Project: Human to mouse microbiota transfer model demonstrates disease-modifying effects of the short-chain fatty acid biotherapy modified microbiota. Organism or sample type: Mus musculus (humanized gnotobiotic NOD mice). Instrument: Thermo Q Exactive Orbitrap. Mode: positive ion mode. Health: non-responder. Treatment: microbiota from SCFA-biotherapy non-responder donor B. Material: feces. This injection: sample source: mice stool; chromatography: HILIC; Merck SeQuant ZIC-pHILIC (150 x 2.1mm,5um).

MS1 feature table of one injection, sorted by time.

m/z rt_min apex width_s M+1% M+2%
287.1012 16.99 1.3e6 15 - -
366.1397 16.99 1.3e6 24 - -
389.1921 16.99 1.2e6 17 - -
273.1569 16.99 1.0e6 20 - -
265.1300 17.01 5.3e6 22 - -
491.3005 17.01 1.6e6 68 - -
204.1348 17.02 1.6e6 14 - -
233.1501 17.04 2.0e6 12 - -
343.1869 17.04 1.1e6 19 - -
279.1557 17.05 1.9e6 38 - -
190.1191 17.05 1.8e6 13 - -
717.4681 17.05 1.1e6 66 - -
395.0734 17.07 2.7e6 15 - -
319.1927 17.07 2.4e6 14 - -
449.2401 17.08 2.4e6 25 - -
675.2700 17.10 1.9e6 11 52 -
363.1516 17.10 1.7e6 18 - -
362.1692 17.10 1.5e6 26 - -
659.2962 17.10 1.1e6 11 - -
399.2249 17.11 4.7e6 16 - -
345.1646 17.11 1.9e6 15 - -
323.1563 17.11 1.3e6 15 37 -
218.1254 17.11 1.2e6 15 - -
457.2041 17.11 1.1e6 22 - -
347.1678 17.13 5.0e6 15 23 -
379.1000 17.13 1.9e6 18 - -
516.2059 17.13 1.3e6 16 - -
423.1359 17.13 1.0e6 20 - -
319.2006 17.14 3.5e6 12 - -
327.1475 17.14 2.8e6 18 - -
491.2388 17.14 1.3e6 17 - -
530.2503 17.14 1.1e6 18 - -
684.2558 17.16 2.1e6 36 - -
319.2125 17.16 2.1e6 5 - -
377.1306 17.16 1.0e6 19 - -
293.1714 17.17 3.7e6 14 17 -
369.1782 17.17 1.4e6 22 - -
287.1429 17.17 1.1e6 10 - -
485.8188 17.17 1.1e6 16 - -
272.1359 17.23 3.8e6 14 16 -
390.1994 17.23 2.4e6 20 - -
391.1837 17.23 1.8e6 17 - -
222.1089 17.25 2.2e6 17 - -
335.1564 17.25 2.1e6 16 24 -
216.6143 17.25 1.5e6 16 - -
160.0762 17.26 1.5e6 78 - -
521.2470 17.26 1.0e6 17 - -
453.2067 17.28 2.2e6 41 - -
387.1622 17.28 1.5e6 24 - -
146.1543 17.30 2.6e6 22 - -
405.1973 17.30 1.2e6 18 - -
209.1397 17.30 1.0e6 14 - -
344.1566 17.31 2.9e6 17 - -
242.1869 17.33 1.6e6 81 - -
365.1675 17.36 2.7e6 19 16 -
326.1453 17.39 1.2e6 49 - -
425.2145 17.40 2.9e6 19 - -
846.3095 17.40 1.4e6 29 - -
347.1229 17.40 1.3e6 19 - -
198.1131 17.40 1.0e6 38 - -
160.0973 17.42 2.7e6 42 - -
400.2081 17.42 2.6e6 18 - -
277.1761 17.45 2.0e6 38 - -
329.1572 17.46 2.8e6 17 16 -
422.1705 17.46 2.7e6 28 21 -
178.1079 17.48 1.3e6 37 - -
413.1231 17.48 1.2e6 16 - -
299.1725 17.50 1.8e6 28 - -
508.2305 17.50 9.9e5 27 - -
383.1238 17.53 2.9e6 19 15 -
200.0560 17.54 1.0e6 22 - -
346.1769 17.56 2.2e6 29 - -
216.6492 17.56 1.8e6 15 16 -
349.1363 17.59 1.2e6 22 - -
342.1394 17.59 1.1e6 60 - -
302.1547 17.61 1.3e6 19 - -
404.2149 17.65 5.1e6 24 17 -
291.1555 17.65 5.0e6 35 - -
243.0746 17.65 1.7e6 15 - -
277.1038 17.67 1.6e6 14 - -
322.1808 17.68 1.5e6 16 - -
238.0386 17.70 2.6e6 15 9 -
504.1935 17.71 9.9e5 23 - -
335.1567 17.73 2.0e6 17 22 -
267.1569 17.73 1.9e6 23 - -
227.1010 17.73 1.6e6 13 - -
553.2259 17.73 1.6e6 16 32 -
235.1294 17.75 4.6e6 17 11 -
405.1741 17.75 1.0e6 16 - -
741.2722 17.76 1.1e6 27 71 -
388.1838 17.78 1.1e6 17 - -
391.1834 17.79 2.1e6 22 - -
359.2173 17.79 1.5e6 35 - -
471.2198 17.81 1.5e6 48 - -
488.1977 17.82 1.1e6 43 - -
456.2210 17.86 3.6e6 23 32 -
260.0535 17.86 1.0e6 13 - -
269.6442 17.86 1.0e6 23 - -
424.1928 17.87 2.0e6 20 - -
307.1617 17.87 1.6e6 15 - -
416.2023 17.87 1.4e6 15 31 23
262.1404 17.87 1.1e6 13 - -
138.1029 17.89 2.8e6 27 - -
379.1831 17.89 1.3e6 19 - -
269.1421 17.90 3.4e6 23 - -
228.6143 17.90 1.3e6 23 - -
295.2020 17.90 1.1e6 29 - -
248.0770 17.92 2.2e6 14 - -
148.1573 17.93 1.5e6 5 - -
249.1449 17.93 1.4e6 15 - -
325.1607 17.95 1.3e6 46 - -
148.1497 17.98 2.4e6 10 - -
290.1465 17.98 2.2e6 12 - -
348.1924 18.00 2.0e6 27 - -
324.6795 18.00 1.4e6 39 - -
482.2182 18.00 1.4e6 38 - -
351.1766 18.01 3.8e6 26 21 -
148.1239 18.01 3.5e6 23 - -
310.0757 18.01 1.2e6 66 - -
475.3261 18.03 1.2e6 91 - -
294.1816 18.07 5.3e6 26 18 -
149.1310 18.07 2.5e6 20 - -
276.1961 18.07 1.6e6 161 - -
349.1755 18.07 1.1e6 33 - -
237.1604 18.09 1.2e6 34 - -
148.1433 18.11 2.8e6 12 - -
220.1549 18.12 3.6e6 30 - -
295.1506 18.12 2.7e6 37 - -
116.0821 18.12 2.2e6 48 - -
147.1131 18.14 1.2e6 27 - -
307.1773 18.14 1.1e6 44 - -
144.9825 18.14 1.0e6 138 - -
254.1504 18.15 3.0e6 23 - -
148.1573 18.15 2.6e6 4 - -
376.1838 18.15 1.2e6 23 - -
225.1166 18.17 1.3e6 49 - -
383.1235 18.20 9.9e5 15 - -
148.1136 18.22 2.6e6 7 - -
323.1972 18.23 2.1e6 26 - -
396.1870 18.23 1.2e6 54 22 -
216.6325 18.25 9.9e5 19 - -
362.1668 18.26 2.0e6 18 - -
323.1606 18.34 1.0e6 39 - -
290.1727 18.36 1.1e6 24 - -
359.1546 18.37 1.5e6 20 - -
425.2143 18.37 1.4e6 24 27 -
238.1556 18.39 3.0e6 61 - -
104.0708 18.39 1.1e6 128 - -
267.1570 18.45 1.3e6 19 - -
280.1764 18.45 1.2e6 26 - -
188.1162 18.47 3.2e6 14 - -
295.6741 18.48 1.6e6 43 - -
92.0707 18.51 2.2e6 14 - -
330.1820 18.53 2.3e6 35 - -
245.1562 18.53 1.4e6 17 29 -
311.1599 18.56 1.1e6 24 - -
289.1551 18.59 1.3e6 42 - -
92.0708 18.61 2.3e6 15 - -
395.2018 18.62 1.0e6 20 - -
199.1197 18.75 1.1e6 23 - -
335.1571 18.76 9.9e5 20 - -
106.0865 18.79 2.6e6 31 - -
211.1447 18.82 2.1e6 66 - -
355.2232 18.86 4.2e6 33 - -
241.1553 18.90 5.0e6 38 - -
266.1869 18.92 4.2e6 35 16 -
143.1183 18.93 1.6e6 33 - -
116.0709 19.00 3.7e6 38 7 -
118.1229 19.00 1.2e6 23 - -
193.1343 19.03 1.5e6 55 - -
251.1503 19.08 3.3e6 51 - -
281.1866 19.08 2.1e6 27 10 -
279.1559 19.08 1.7e6 33 - -
309.1458 19.08 1.5e6 37 33 -
183.1134 19.09 2.0e6 33 13 -
273.1273 19.11 1.9e6 31 - -
311.1971 19.12 1.4e6 24 - -
383.1240 19.19 1.0e6 16 - -
345.2024 19.22 1.3e6 26 - -
228.1703 19.23 2.5e6 35 - -
270.1816 19.25 1.4e6 37 - -
346.1766 19.30 4.6e6 34 24 -
334.1769 19.30 1.6e6 36 37 -
377.1738 19.30 1.3e6 32 - -
157.1340 19.30 1.1e6 29 - -
208.1186 19.31 1.6e6 87 - -
341.1835 19.33 2.1e6 28 34 -
296.1347 19.33 1.5e6 65 - -
234.0777 19.34 3.1e6 189 - -
388.2079 19.34 1.5e6 25 - -
234.1341 19.34 1.0e6 48 - -
205.1552 19.44 1.7e6 23 - -
319.1623 19.47 4.4e6 22 18 -
250.1653 19.47 1.0e6 35 - -
270.6429 19.48 1.1e6 15 46 -
233.1613 19.50 1.4e6 22 - -
167.1184 19.53 1.8e6 64 - -
161.1289 19.55 2.7e6 32 - -
194.1032 19.55 2.6e6 90 - -
296.1973 19.55 1.6e6 47 22 -
